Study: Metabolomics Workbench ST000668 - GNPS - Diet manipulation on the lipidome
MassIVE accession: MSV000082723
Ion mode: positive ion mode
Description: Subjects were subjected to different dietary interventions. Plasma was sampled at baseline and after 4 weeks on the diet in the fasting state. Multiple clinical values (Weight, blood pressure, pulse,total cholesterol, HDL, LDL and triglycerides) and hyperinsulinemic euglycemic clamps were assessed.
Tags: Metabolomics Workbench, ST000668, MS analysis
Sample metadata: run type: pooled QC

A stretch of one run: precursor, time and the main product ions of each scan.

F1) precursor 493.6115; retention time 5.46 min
strong (>30%): 430.377 448.350 476.299
medium (5-30%): 102.128 149.022 165.090 308.111 308.192 363.174 364.177 367.359 420.241 429.368 445.373 447.343 453.335 492.050
weak (<5%): 59.062 103.132 150.026 181.048 195.119 252.053 280.224 290.184 307.109 434.366 463.389

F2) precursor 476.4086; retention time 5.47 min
strong (>30%): 431.351 453.332 469.364
medium (5-30%): 167.069 187.036 476.410
weak (<5%): 151.073 193.085 207.099 217.121 221.116 403.354 413.338

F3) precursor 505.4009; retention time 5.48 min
strong (>30%): 431.351 469.365
medium (5-30%): 167.070 453.332 476.411
weak (<5%): 59.062 151.075 165.055 165.090 179.067 187.035 189.090 193.087 203.105 207.101 217.120 221.115 375.282 403.358 413.343

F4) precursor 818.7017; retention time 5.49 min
strong (>30%): 184.072 701.558 784.584 802.589
medium (5-30%): 219.173 220.177 711.493
weak (<5%): 59.062 185.076 431.354 453.338 453.390 528.472 652.467 683.539 711.534 800.079

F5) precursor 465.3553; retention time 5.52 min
strong (>30%): 429.372 430.376
medium (5-30%): 165.090 432.361
weak (<5%): 149.094 163.110 164.115 166.061 166.093 175.110 177.090 191.106 205.122 219.138 233.153 373.313 401.341 411.361 428.008 448.348 465.359

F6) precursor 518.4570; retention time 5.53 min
strong (>30%): 429.371 430.375 518.455
medium (5-30%): 88.113 165.089 431.353 432.360
weak (<5%): 163.109 166.061 166.093 167.069 191.106 205.120 206.125 401.344 402.344 412.358 448.349 465.354 465.440

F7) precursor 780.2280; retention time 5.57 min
strong (>30%): 184.073 689.557 754.537
medium (5-30%): 780.225
weak (<5%): 185.075 357.067 373.096 447.120 507.104 671.549 745.187

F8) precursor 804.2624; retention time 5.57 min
strong (>30%): 184.073 754.537 780.552
medium (5-30%): 219.174 220.178 689.558 780.231 804.262
weak (<5%): 221.181 413.266 414.271 745.193 745.474 786.591 787.535

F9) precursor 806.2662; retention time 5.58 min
strong (>30%): 804.555
medium (5-30%): 184.073 780.552 804.265 806.263
weak (<5%): 185.076 219.174 220.177 370.173 689.559 747.495 754.540 780.230 786.596 787.529

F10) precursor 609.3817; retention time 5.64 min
strong (>30%): 59.063 495.257 609.385
medium (5-30%): 383.141 439.236 551.330

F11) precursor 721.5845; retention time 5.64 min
strong (>30%): 184.073 652.467 711.541 719.568 721.581
medium (5-30%): 528.476
weak (<5%): 506.498 609.382 709.267

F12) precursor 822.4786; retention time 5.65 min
strong (>30%): 774.564 778.537 822.483
medium (5-30%): 184.073 711.539 719.572 727.574 778.230
weak (<5%): 299.062 355.069 356.070 357.071 361.026 371.100 372.102 373.097 431.084 446.117 447.121 505.107 652.470 691.577 721.586 727.520 743.196 756.557 763.486
